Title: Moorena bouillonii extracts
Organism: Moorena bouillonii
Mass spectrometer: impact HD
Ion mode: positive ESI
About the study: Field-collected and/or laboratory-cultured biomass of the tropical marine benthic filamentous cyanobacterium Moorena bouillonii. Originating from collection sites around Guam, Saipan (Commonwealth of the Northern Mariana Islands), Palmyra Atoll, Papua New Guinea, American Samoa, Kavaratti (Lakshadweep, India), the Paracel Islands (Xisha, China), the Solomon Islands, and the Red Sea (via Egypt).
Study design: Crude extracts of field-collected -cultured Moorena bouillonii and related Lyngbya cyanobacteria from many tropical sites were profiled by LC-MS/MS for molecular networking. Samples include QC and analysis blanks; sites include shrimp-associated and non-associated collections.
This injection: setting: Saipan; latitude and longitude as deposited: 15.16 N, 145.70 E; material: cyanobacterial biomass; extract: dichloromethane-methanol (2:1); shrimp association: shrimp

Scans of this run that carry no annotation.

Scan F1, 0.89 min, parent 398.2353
DOMINANT (over 20%): m/z 398.2358
INTERMEDIATE (5 to 20%): m/z 115.9323	133.9460
MINOR (up to 5%): m/z 113.9374	131.9508	182.0876	247.9179	254.9070	267.9261	269.9243	287.9324	295.9615	311.9451	313.9329	316.9692	326.9733	371.9571	373.9581

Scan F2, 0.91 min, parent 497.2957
DOMINANT (over 20%): m/z 361.2015	497.2955
INTERMEDIATE (5 to 20%): m/z 343.1905
MINOR (up to 5%): m/z 296.1490	341.1776	344.1942	345.1969	359.1851	360.1945	362.2041	495.2801

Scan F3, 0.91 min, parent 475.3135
DOMINANT (over 20%): m/z 136.0515	168.0808	185.1092	321.2066	339.2198
INTERMEDIATE (5 to 20%): m/z 109.0736	127.0861	153.0795	169.0854	186.1114	322.2137	340.2228
MINOR (up to 5%): m/z 137.0538	166.0650	224.1435	257.1322	319.1905	323.2142

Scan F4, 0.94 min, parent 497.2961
DOMINANT (over 20%): m/z 343.1908	497.2959
INTERMEDIATE (5 to 20%): m/z 296.1466	344.1939	361.2031	458.1198	495.2796
MINOR (up to 5%): m/z 221.9995	250.0370	297.1464	345.1941	359.1876	362.2060	384.1307	440.1978	456.1169	457.1176	459.1143

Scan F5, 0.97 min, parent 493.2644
DOMINANT (over 20%): m/z 343.1907	456.1154
INTERMEDIATE (5 to 20%): m/z 296.1469	341.1757	344.1943	437.1925	458.1121	493.2632
MINOR (up to 5%): m/z 114.0995	151.0632	176.1072	196.0397	250.0372	342.1801	345.1992	384.1311	457.1196	459.1098

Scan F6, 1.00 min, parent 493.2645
DOMINANT (over 20%): m/z 343.1902	456.1172
INTERMEDIATE (5 to 20%): m/z 296.1466	341.1752	344.1949	457.1178	458.1166	493.2644
MINOR (up to 5%): m/z 196.0408	251.0439	252.0141	297.1497	342.1795	345.1955	384.1311	420.1437	437.1888	459.1228

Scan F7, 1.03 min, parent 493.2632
DOMINANT (over 20%): m/z 343.1905	493.2647
INTERMEDIATE (5 to 20%): m/z 296.1451	341.1706	344.1943	357.1652	437.1890	456.1188
MINOR (up to 5%): m/z 114.1005	196.0393	252.0367	297.1487	300.1198	342.1707	345.2000	440.2033	457.1231	458.1217

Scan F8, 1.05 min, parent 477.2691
DOMINANT (over 20%): m/z 477.2688
INTERMEDIATE (5 to 20%): m/z 343.1899
MINOR (up to 5%): m/z 95.0573	114.1010	168.0793	169.0905	185.1079	257.1352	308.1638	310.1618	323.2150	327.1564	341.1751	344.1926	437.2289	474.2971	475.2525

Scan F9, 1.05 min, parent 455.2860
DOMINANT (over 20%): m/z 136.0521	168.0808	185.1085
INTERMEDIATE (5 to 20%): m/z 79.0221	91.0240	95.0195	105.0412	135.0570	153.0785	169.0841	321.2071	322.2046
MINOR (up to 5%): m/z 107.0592	108.0552	137.0604	186.1140	283.1216	413.2583

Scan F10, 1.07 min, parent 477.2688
DOMINANT (over 20%): m/z 477.2685
INTERMEDIATE (5 to 20%): m/z 343.1898
MINOR (up to 5%): m/z 114.1019	136.0492	148.0140	185.1093	207.0884	308.1645	310.1634	321.1610	323.2229	327.1623	341.1763	344.1913	437.2338	474.3009	475.2535	475.2987

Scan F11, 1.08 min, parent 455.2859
DOMINANT (over 20%): m/z 136.0508	168.0812	169.0830	185.1095	321.2099
INTERMEDIATE (5 to 20%): m/z 79.0203	91.0219	95.0196	105.0426	322.2096	413.2585
MINOR (up to 5%): m/z 67.0198	107.0557	108.0515	186.1139	249.0849	325.1852

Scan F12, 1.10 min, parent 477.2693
DOMINANT (over 20%): m/z 477.2677
INTERMEDIATE (5 to 20%): m/z 343.1905
MINOR (up to 5%): m/z 136.0512	168.0805	185.1085	308.1655	309.1648	310.1680	321.1537	323.2252	327.1571	344.1944	353.1869	444.1546	448.2615	458.2621	475.2516	475.3026

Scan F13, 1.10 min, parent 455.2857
DOMINANT (over 20%): m/z 136.0515	168.0800	185.1106
INTERMEDIATE (5 to 20%): m/z 79.0221	91.0234	169.0838	321.2074
MINOR (up to 5%): m/z 106.0486	107.0576	163.1254	219.1556	281.1320	322.2083	413.2661

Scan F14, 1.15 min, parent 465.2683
DOMINANT (over 20%): m/z 465.2686
INTERMEDIATE (5 to 20%): m/z 329.1734	343.1909	344.1924
MINOR (up to 5%): m/z 136.0508	168.0808	309.2035	330.1791	341.1706	345.1970	462.3054	463.2586

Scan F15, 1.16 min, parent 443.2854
DOMINANT (over 20%): m/z 136.0514	168.0810	185.1090	307.1909	321.2075
INTERMEDIATE (5 to 20%): m/z 137.0560	153.0802	169.0843	186.1120	308.1924
MINOR (up to 5%): m/z 108.0521	124.0500	135.0646	150.0688	154.0824	275.1625	289.1828	322.2109

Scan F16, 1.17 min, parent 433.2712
DOMINANT (over 20%): m/z 177.0686	207.0814
INTERMEDIATE (5 to 20%): m/z 178.0707	253.1267
MINOR (up to 5%): m/z 191.0851	193.0947	208.0838	221.0998	223.1144	254.1293	283.1401	325.1876	329.1836	330.1864

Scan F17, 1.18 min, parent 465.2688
DOMINANT (over 20%): m/z 465.2686
INTERMEDIATE (5 to 20%): m/z 329.1736	343.1912
MINOR (up to 5%): m/z 168.0819	185.1088	330.1785	331.1721	341.1710	344.1960	462.3048	463.2586	463.3049

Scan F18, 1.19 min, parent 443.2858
DOMINANT (over 20%): m/z 136.0514	168.0810	185.1094	307.1916
INTERMEDIATE (5 to 20%): m/z 137.0553	153.0802	169.0841	186.1124	321.2076
MINOR (up to 5%): m/z 93.0383	95.0571	108.0529	109.0737	275.1610	289.1798	308.1939	322.2097

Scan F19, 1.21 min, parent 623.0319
DOMINANT (over 20%): m/z 393.9647	455.9836	477.9864	540.0046	558.0155	623.0316
INTERMEDIATE (5 to 20%): m/z 289.9320	331.9451	351.9517	413.9712	415.9670	457.9794	475.9905	541.0072
MINOR (up to 5%): m/z 269.9243	353.9464	373.9570	478.9830

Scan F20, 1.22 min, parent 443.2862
DOMINANT (over 20%): m/z 136.0513	168.0812	185.1091	307.1904	321.2080
INTERMEDIATE (5 to 20%): m/z 137.0546	153.0802	169.0840
MINOR (up to 5%): m/z 81.0364	95.0556	108.0520	109.0726	154.0815	178.1007	186.1124	289.1779	308.1944	322.2104

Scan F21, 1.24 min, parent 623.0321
DOMINANT (over 20%): m/z 393.9637	475.9900	477.9856	540.0045	558.0155	623.0314
INTERMEDIATE (5 to 20%): m/z 289.9317	331.9446	351.9519	413.9715	415.9672	455.9831	457.9804	541.0071
MINOR (up to 5%): m/z 269.9238	291.9278	329.9493	353.9471

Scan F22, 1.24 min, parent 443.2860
DOMINANT (over 20%): m/z 136.0513	168.0810	185.1092	307.1906
INTERMEDIATE (5 to 20%): m/z 137.0537	153.0799	169.0842	186.1112	321.2072
MINOR (up to 5%): m/z 95.0553	108.0538	109.0721	140.0848	154.0850	275.1655	289.1808	308.1932	322.2098

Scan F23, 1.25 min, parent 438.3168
DOMINANT (over 20%): m/z 178.1028	196.1151	406.2892
INTERMEDIATE (5 to 20%): m/z 95.0553	109.0726	133.0789	136.0536	161.0742	168.0803	179.0865	197.1175	356.2509	374.2612	407.2897
MINOR (up to 5%): m/z 124.0497	137.0715	150.1041	151.0892

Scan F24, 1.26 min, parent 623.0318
DOMINANT (over 20%): m/z 475.9902	477.9862	540.0042	558.0152	623.0318
INTERMEDIATE (5 to 20%): m/z 289.9317	331.9445	351.9524	393.9638	413.9712	415.9676	455.9835	457.9803	541.0076
MINOR (up to 5%): m/z 290.9160	291.9278	353.9477	373.9579

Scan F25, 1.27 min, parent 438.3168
DOMINANT (over 20%): m/z 178.1024	196.1155	406.2884
INTERMEDIATE (5 to 20%): m/z 133.0760	136.0530	137.0705	161.0749	168.0815	179.0875	179.1042	197.1188	374.2643	375.2679	407.2912
MINOR (up to 5%): m/z 94.0371	109.0728	356.2498	357.2479

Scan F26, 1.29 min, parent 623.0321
DOMINANT (over 20%): m/z 393.9646	475.9903	477.9854	540.0043	558.0151	623.0317
INTERMEDIATE (5 to 20%): m/z 289.9313	331.9444	351.9525	413.9721	415.9675	455.9838	457.9781	541.0074
MINOR (up to 5%): m/z 269.9245	287.9352	333.9406	373.9581

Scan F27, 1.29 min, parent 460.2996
DOMINANT (over 20%): m/z 460.2992
INTERMEDIATE (5 to 20%): m/z 177.0682	207.0815
MINOR (up to 5%): m/z 167.0018	178.0690	253.1291	283.1378	329.1877	349.1161	428.2764	430.2950	458.2879

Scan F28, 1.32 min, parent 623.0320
DOMINANT (over 20%): m/z 393.9652	455.9832	475.9898	477.9862	540.0042	558.0158	623.0316
INTERMEDIATE (5 to 20%): m/z 269.9241	289.9308	331.9451	351.9516	413.9711	415.9683	457.9791	541.0060
MINOR (up to 5%): m/z 291.9272	329.9510	478.9867

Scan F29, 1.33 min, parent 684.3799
DOMINANT (over 20%): m/z 164.0858	248.1145	276.1108	403.2159	530.3204
INTERMEDIATE (5 to 20%): m/z 150.0694	156.0790	249.1170	277.1133	404.2190	531.3251
MINOR (up to 5%): m/z 99.0152	121.0386	128.0828	151.0738	165.0895	224.1507	446.2971

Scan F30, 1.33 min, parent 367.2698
DOMINANT (over 20%): m/z 197.1831	281.2467	282.2488
INTERMEDIATE (5 to 20%): m/z 198.1826	283.2102	367.2673
MINOR (up to 5%): m/z 86.9933	133.0786	226.2020	307.1258	325.1382	326.8893

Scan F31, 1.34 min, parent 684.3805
DOMINANT (over 20%): m/z 164.0859	248.1139	276.1108	403.2163	530.3202
INTERMEDIATE (5 to 20%): m/z 150.0676	156.0799	249.1169	277.1141	404.2187	531.3214
MINOR (up to 5%): m/z 99.0148	121.0405	128.0814	165.0910	224.1479	446.2963	622.0210

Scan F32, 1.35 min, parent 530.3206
DOMINANT (over 20%): m/z 164.0859	248.1146	276.1114
INTERMEDIATE (5 to 20%): m/z 249.1163	343.1888	403.2153	495.2802	530.3262
MINOR (up to 5%): m/z 165.0880	190.0661

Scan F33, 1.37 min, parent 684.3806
DOMINANT (over 20%): m/z 164.0862	248.1138	276.1107	403.2179	530.3214
INTERMEDIATE (5 to 20%): m/z 156.0808	249.1181	277.1143	404.2202	531.3214
MINOR (up to 5%): m/z 121.0395	128.0821	165.0875	224.1454	278.1184	283.1893	446.2996	622.0252

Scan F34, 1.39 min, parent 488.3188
DOMINANT (over 20%): m/z 114.1009	488.3200
INTERMEDIATE (5 to 20%): m/z 115.1034	160.1104	196.0248	214.0368
MINOR (up to 5%): m/z 156.9981	161.1121	185.1093	188.0167	197.0242	199.0535	215.0383	224.0567	242.0697	348.1886	485.2927	486.3016

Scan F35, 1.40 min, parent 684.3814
DOMINANT (over 20%): m/z 164.0852	248.1134	276.1106	403.2167	530.3182
INTERMEDIATE (5 to 20%): m/z 156.0797	249.1189	277.1133	404.2203	531.3221
MINOR (up to 5%): m/z 121.0390	128.0816	224.1501	250.1212	405.2251	446.2898	447.2971	622.0289

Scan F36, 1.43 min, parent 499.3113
DOMINANT (over 20%): m/z 499.3117
INTERMEDIATE (5 to 20%): m/z 345.2090	361.2018
MINOR (up to 5%): m/z 343.1943	346.2060	359.1812	362.2058	497.2931

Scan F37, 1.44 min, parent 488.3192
DOMINANT (over 20%): m/z 114.1004	488.3196
INTERMEDIATE (5 to 20%): m/z 115.1010	160.1115
MINOR (up to 5%): m/z 116.1079	408.1328	419.1094	485.2423	485.2972	486.2997

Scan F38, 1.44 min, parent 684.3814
DOMINANT (over 20%): m/z 164.0855	248.1145	276.1106	403.2169	530.3202
INTERMEDIATE (5 to 20%): m/z 156.0799	249.1191	277.1147	404.2226	446.3003	531.3250
MINOR (up to 5%): m/z 128.0841	130.9773	165.0923	255.1932	532.3235	622.0345

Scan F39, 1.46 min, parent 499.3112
DOMINANT (over 20%): m/z 499.3116
INTERMEDIATE (5 to 20%): m/z 345.2074	361.2039
MINOR (up to 5%): m/z 293.1278	343.1867	344.1914	345.1652	346.2101	362.2026	363.2097	497.2965

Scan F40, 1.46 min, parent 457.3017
DOMINANT (over 20%): m/z 136.0515	168.0812	185.1094	321.2074
INTERMEDIATE (5 to 20%): m/z 137.0549	153.0799	169.0838	186.1121	322.2105
MINOR (up to 5%): m/z 95.0553	108.0523	109.0730	167.0980	170.0882	206.1390	289.1794	303.1992	323.2095

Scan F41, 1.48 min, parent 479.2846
DOMINANT (over 20%): m/z 343.1909	479.2846
INTERMEDIATE (5 to 20%): m/z 344.1937
MINOR (up to 5%): m/z 136.0509	168.0813	185.1091	323.2216	327.1596	339.2201	345.1966	477.2678

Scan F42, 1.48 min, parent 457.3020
DOMINANT (over 20%): m/z 136.0513	168.0811	185.1092	321.2071
INTERMEDIATE (5 to 20%): m/z 137.0548	153.0799	169.0842	186.1122	322.2106
MINOR (up to 5%): m/z 95.0559	108.0525	109.0731	150.0688	154.0835	289.1794	303.1957	319.1931	323.2131

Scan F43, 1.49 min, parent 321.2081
DOMINANT (over 20%): m/z 136.0512	168.0809
INTERMEDIATE (5 to 20%): m/z 153.0799	169.0851	185.1099
MINOR (up to 5%): m/z 81.0387	91.0234	105.0420	108.0144	108.0526	109.0727	131.0587	137.0550	138.0699	150.0696	186.1098	319.2182	321.2103

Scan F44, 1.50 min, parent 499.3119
DOMINANT (over 20%): m/z 361.2000	499.3106
INTERMEDIATE (5 to 20%): m/z 345.2042	346.2068	497.2962
MINOR (up to 5%): m/z 131.0591	136.0519	161.1151	168.0820	185.1098	321.2039	343.1926	347.2164	359.1868	362.2021	496.2699

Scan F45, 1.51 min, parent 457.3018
DOMINANT (over 20%): m/z 136.0514	168.0809	185.1091	321.2073
INTERMEDIATE (5 to 20%): m/z 153.0799	169.0844	186.1124	322.2103
MINOR (up to 5%): m/z 95.0560	108.0528	109.0733	137.0550	150.0686	154.0834	289.1799	303.1955	323.2134

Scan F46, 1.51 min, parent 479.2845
DOMINANT (over 20%): m/z 343.1904	479.2841
INTERMEDIATE (5 to 20%): m/z 344.1934
MINOR (up to 5%): m/z 136.0507	168.0807	185.1093	327.1584	341.1750	345.1972	477.2696

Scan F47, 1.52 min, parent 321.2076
DOMINANT (over 20%): m/z 136.0513	168.0810
INTERMEDIATE (5 to 20%): m/z 108.0529	137.0559	153.0797	169.0846	185.1086
MINOR (up to 5%): m/z 81.0380	91.0236	93.0389	94.0363	95.0181	95.0547	107.0577	108.0158	109.0742	186.1123	321.2068

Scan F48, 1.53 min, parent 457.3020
DOMINANT (over 20%): m/z 136.0514	168.0810	185.1092	321.2073
INTERMEDIATE (5 to 20%): m/z 137.0549	153.0798	169.0844	186.1125	322.2104
MINOR (up to 5%): m/z 67.0201	81.0379	95.0558	108.0529	109.0733	154.0830	289.1794	319.1913	323.2128

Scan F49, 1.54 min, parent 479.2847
DOMINANT (over 20%): m/z 343.1906	479.2842
MINOR (up to 5%): m/z 168.0807	185.1090	341.1747	344.1942	345.1962	476.2758	477.2689

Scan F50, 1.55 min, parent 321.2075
DOMINANT (over 20%): m/z 136.0513	168.0811
INTERMEDIATE (5 to 20%): m/z 108.0523	137.0544	153.0796	169.0843	185.1090
MINOR (up to 5%): m/z 67.0195	79.0199	81.0381	93.0387	95.0566	108.0159	109.0738	150.0673	186.1135	319.1574	321.2108

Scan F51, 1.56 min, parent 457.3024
DOMINANT (over 20%): m/z 136.0514	168.0811	185.1093	321.2076
INTERMEDIATE (5 to 20%): m/z 153.0799	169.0845	186.1127	322.2104
MINOR (up to 5%): m/z 67.0196	95.0557	108.0531	109.0732	137.0551	154.0832	289.1796	303.1953	319.1917	323.2138

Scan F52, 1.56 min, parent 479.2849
DOMINANT (over 20%): m/z 343.1907	479.2845
INTERMEDIATE (5 to 20%): m/z 344.1939
MINOR (up to 5%): m/z 341.1759	345.1953	477.2693

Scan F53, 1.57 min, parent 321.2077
DOMINANT (over 20%): m/z 136.0513	168.0812
INTERMEDIATE (5 to 20%): m/z 108.0529	137.0566	153.0796	169.0837	185.1082
MINOR (up to 5%): m/z 67.0190	79.0217	81.0373	93.0379	95.0554	107.0574	108.0165	109.0736	112.0136	186.1122	277.0915

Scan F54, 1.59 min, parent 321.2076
DOMINANT (over 20%): m/z 136.0514	168.0813
INTERMEDIATE (5 to 20%): m/z 108.0531	137.0544	153.0797	169.0844	185.1093
MINOR (up to 5%): m/z 67.0198	81.0380	93.0394	95.0548	107.0569	109.0726	110.0742	112.0125	140.0847	186.1115	321.2100

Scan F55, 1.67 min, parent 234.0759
DOMINANT (over 20%): m/z 206.0786	234.0756
INTERMEDIATE (5 to 20%): m/z 128.0245	131.0248	178.0567	179.0653	180.0615	204.0623	205.0689	207.0814	217.0742
MINOR (up to 5%): m/z 103.0249	168.9050	191.0559	192.0649	216.0644	219.0510	232.0609

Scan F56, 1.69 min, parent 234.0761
DOMINANT (over 20%): m/z 204.0646	206.0788	234.0759
INTERMEDIATE (5 to 20%): m/z 103.0263	128.0244	131.0236	178.0580	179.0657	180.0628	205.0719	207.0822	217.0731	219.0516
MINOR (up to 5%): m/z 150.9127	189.0536	191.0553	216.0648	232.0584

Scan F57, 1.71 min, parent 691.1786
DOMINANT (over 20%): m/z 198.0405	200.0190	211.0362	215.0676	239.0347	435.1112	453.1258	691.1750
INTERMEDIATE (5 to 20%): m/z 86.0647	121.0745	193.0258	199.0432	212.0379	216.0720	449.1020	454.1260	477.0940	602.0245

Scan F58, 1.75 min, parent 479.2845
DOMINANT (over 20%): m/z 479.2833
INTERMEDIATE (5 to 20%): m/z 343.1902	477.2665
MINOR (up to 5%): m/z 327.1643	342.1792	344.1904	345.2007	462.3138

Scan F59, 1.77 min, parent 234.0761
DOMINANT (over 20%): m/z 206.0786	234.0768
INTERMEDIATE (5 to 20%): m/z 128.0240	131.0234	178.0592	179.0648	180.0615	204.0610	205.0719	207.0843	216.0662	217.0711
MINOR (up to 5%): m/z 146.0362	165.0510	167.0646	167.9299	219.0574

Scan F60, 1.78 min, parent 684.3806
DOMINANT (over 20%): m/z 99.0149	164.0858	290.1268	403.2170	530.3195
INTERMEDIATE (5 to 20%): m/z 100.0835	165.0882	224.1483	248.1131	262.1313	276.1109	291.1301	305.1761	404.2205	531.3267
MINOR (up to 5%): m/z 277.1138	277.1797	432.2792

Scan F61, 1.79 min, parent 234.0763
DOMINANT (over 20%): m/z 206.0787	234.0755
INTERMEDIATE (5 to 20%): m/z 131.0257	178.0583	179.0654	180.0665	204.0647	205.0723	207.0841	217.0682	232.0584
MINOR (up to 5%): m/z 149.9202	150.9149	167.9321	191.0580	219.0572

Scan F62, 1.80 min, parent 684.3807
DOMINANT (over 20%): m/z 99.0151	164.0858	276.1116	290.1271	403.2175	530.3209
INTERMEDIATE (5 to 20%): m/z 100.0838	165.0890	224.1487	248.1139	262.1309	291.1296	305.1770	404.2203	531.3244
MINOR (up to 5%): m/z 184.0220	277.1121	532.3223

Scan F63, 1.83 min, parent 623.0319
DOMINANT (over 20%): m/z 477.9856	540.0044	558.0156	623.0315
INTERMEDIATE (5 to 20%): m/z 289.9317	331.9448	351.9519	393.9641	413.9716	415.9669	455.9826	457.9803	475.9900	541.0072
MINOR (up to 5%): m/z 269.9244	287.9353	333.9388

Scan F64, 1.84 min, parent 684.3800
DOMINANT (over 20%): m/z 99.0149	164.0857	248.1148	276.1104	290.1269	291.1296	403.2158	530.3204
INTERMEDIATE (5 to 20%): m/z 100.0841	165.0888	224.1484	249.1167	262.1305	277.1136	305.1754	404.2180	531.3247
MINOR (up to 5%): m/z 156.0799

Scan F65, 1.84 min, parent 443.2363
DOMINANT (over 20%): m/z 323.1893	383.2124	384.2175	401.2281
INTERMEDIATE (5 to 20%): m/z 109.0736	145.0767	147.0924	324.1915	441.2669	443.2345
MINOR (up to 5%): m/z 385.2272

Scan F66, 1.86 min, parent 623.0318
DOMINANT (over 20%): m/z 393.9644	455.9833	475.9900	477.9863	540.0040	558.0156	623.0321
INTERMEDIATE (5 to 20%): m/z 289.9324	331.9445	351.9518	353.9471	413.9716	415.9672	457.9778	541.0057
MINOR (up to 5%): m/z 287.9366	329.9482	395.9601

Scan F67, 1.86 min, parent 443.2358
DOMINANT (over 20%): m/z 323.1868	383.2126	384.2157	441.2672
INTERMEDIATE (5 to 20%): m/z 159.0936	324.1920	345.2037	401.2202	443.2374
MINOR (up to 5%): m/z 197.0692	325.2004

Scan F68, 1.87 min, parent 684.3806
DOMINANT (over 20%): m/z 99.0150	164.0858	248.1132	276.1113	290.1272	403.2176	530.3197
INTERMEDIATE (5 to 20%): m/z 100.0832	165.0886	224.1473	262.1305	277.1166	291.1312	305.1762	404.2181	531.3239
MINOR (up to 5%): m/z 249.1170	277.1775

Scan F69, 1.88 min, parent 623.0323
DOMINANT (over 20%): m/z 393.9646	455.9840	475.9904	477.9855	540.0045	558.0154	623.0320
INTERMEDIATE (5 to 20%): m/z 289.9325	331.9450	351.9529	353.9477	413.9717	415.9670	457.9799	541.0068
MINOR (up to 5%): m/z 287.9373	290.9152	373.9562

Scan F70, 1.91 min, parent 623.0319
DOMINANT (over 20%): m/z 477.9854	540.0042	558.0150	623.0319
INTERMEDIATE (5 to 20%): m/z 289.9320	331.9448	351.9518	393.9642	413.9709	415.9674	455.9834	457.9779	475.9902	541.0062
MINOR (up to 5%): m/z 269.9245	287.9357	329.9497	353.9474

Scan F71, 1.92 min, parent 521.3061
DOMINANT (over 20%): m/z 279.1445	521.3063
INTERMEDIATE (5 to 20%): m/z 265.1270
MINOR (up to 5%): m/z 266.1330	280.1462	442.1044

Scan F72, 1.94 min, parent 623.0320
DOMINANT (over 20%): m/z 477.9854	540.0041	558.0155	623.0317
INTERMEDIATE (5 to 20%): m/z 289.9320	331.9451	351.9521	393.9641	413.9714	415.9669	455.9834	457.9803	475.9906	541.0060
MINOR (up to 5%): m/z 353.9474

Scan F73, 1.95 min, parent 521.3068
DOMINANT (over 20%): m/z 521.3069
INTERMEDIATE (5 to 20%): m/z 265.1292	279.1434
MINOR (up to 5%): m/z 176.1079	266.1316	280.1444	360.2153	477.3106	486.1439	518.3116	518.3447

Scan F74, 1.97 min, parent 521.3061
DOMINANT (over 20%): m/z 521.3062
INTERMEDIATE (5 to 20%): m/z 265.1282	279.1442
MINOR (up to 5%): m/z 114.0993	176.1087	266.1297	280.1487	316.0807
